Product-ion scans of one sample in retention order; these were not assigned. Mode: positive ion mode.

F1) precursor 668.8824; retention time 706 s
mzs <- c(139.034, 158.965, 200.956, 221.114, 226.952, 270.968, 294.939, 311.298, 312.296, 353.920, 362.929, 430.911, 430.921, 502.909)
intensities <- c(148, 477, 203, 153, 999, 169, 155, 174, 143, 155, 355, 215, 241, 203)

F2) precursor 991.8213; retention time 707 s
mzs <- c(123.043, 226.956, 227.959, 336.926, 430.910, 447.010, 447.904, 498.909, 522.034, 582.876, 650.871, 655.860, 719.851, 720.848)
intensities <- c(176, 999, 198, 173, 297, 179, 294, 241, 186, 204, 257, 179, 294, 179)

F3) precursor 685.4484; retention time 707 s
mzs <- c(111.119, 137.068, 158.965, 181.078, 219.095, 226.957, 243.941, 265.962, 326.894, 336.923, 379.927, 404.917, 420.850, 683.655)
intensities <- c(376, 360, 387, 295, 295, 999, 306, 290, 247, 338, 252, 301, 285, 290)

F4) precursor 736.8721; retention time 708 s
mzs <- c(158.962, 226.953, 294.939, 336.937, 338.971, 339.052, 362.930, 363.923, 396.925, 466.918, 488.330, 530.861, 537.927, 566.897)
intensities <- c(177, 999, 145, 145, 142, 191, 540, 139, 199, 142, 197, 183, 158, 139)

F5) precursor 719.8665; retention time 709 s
mzs <- c(107.969, 158.965, 226.951, 243.945, 310.934, 312.972, 357.244, 362.936, 379.916, 430.911, 431.915, 448.913, 540.874, 540.906)
intensities <- c(177, 287, 999, 188, 292, 179, 201, 177, 218, 265, 193, 201, 182, 166)

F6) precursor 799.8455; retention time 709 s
mzs <- c(105.057, 136.112, 215.156, 226.948, 242.922, 362.929, 430.915, 474.964, 498.909, 500.902, 529.035, 634.862, 686.436, 692.844)
intensities <- c(149, 999, 167, 634, 154, 326, 415, 146, 321, 170, 154, 156, 159, 154)

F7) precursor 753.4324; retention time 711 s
mzs <- c(158.962, 200.952, 226.955, 226.983, 265.963, 410.852, 420.888, 434.899, 463.458, 685.436, 686.434, 687.447, 709.377, 711.413)
intensities <- c(134, 143, 211, 130, 128, 126, 159, 147, 149, 999, 859, 238, 134, 163)

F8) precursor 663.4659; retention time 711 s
mzs <- c(158.967, 216.921, 257.927, 265.963, 495.264, 496.276, 551.328, 552.330, 607.391, 608.393, 628.904, 660.254, 661.490, 661.533)
intensities <- c(206, 283, 114, 212, 513, 173, 999, 415, 578, 362, 124, 110, 116, 112)

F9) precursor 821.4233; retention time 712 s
mzs <- c(135.009, 161.107, 226.953, 362.928, 381.053, 385.283, 411.133, 484.958, 511.898, 685.438, 686.437, 687.436, 774.594, 819.607)
intensities <- c(187, 122, 224, 139, 118, 122, 178, 141, 133, 999, 827, 176, 129, 137)

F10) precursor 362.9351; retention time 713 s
mzs <- c(90.977, 90.995, 121.099, 156.946, 158.965, 167.150, 179.112, 179.142, 181.150, 212.044, 226.947, 227.029, 231.070, 261.146)
intensities <- c(423, 212, 230, 197, 999, 234, 226, 383, 212, 200, 271, 219, 230, 215)

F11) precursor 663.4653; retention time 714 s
mzs <- c(158.967, 200.955, 216.923, 226.952, 287.103, 380.951, 495.263, 496.270, 551.327, 552.327, 552.364, 607.389, 608.394, 661.512)
intensities <- c(244, 169, 250, 788, 199, 169, 388, 184, 999, 641, 184, 605, 346, 180)

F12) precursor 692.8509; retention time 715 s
mzs <- c(158.959, 200.954, 216.923, 218.922, 226.951, 261.140, 280.959, 284.953, 336.930, 352.910, 404.919, 420.893, 422.889, 472.899)
intensities <- c(311, 204, 469, 242, 999, 161, 202, 164, 331, 167, 409, 167, 262, 179)

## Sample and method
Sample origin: Acropora yongei
Acquired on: maXis
Study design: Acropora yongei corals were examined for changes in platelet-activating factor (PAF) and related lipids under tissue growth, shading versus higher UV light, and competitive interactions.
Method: C18 UPLC, positive ESI, maXis Q-TOF
Material: coral tissue extract
Extract: 70% methanol
Project: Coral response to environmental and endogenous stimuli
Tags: coral, bleaching, growth, ontogeny
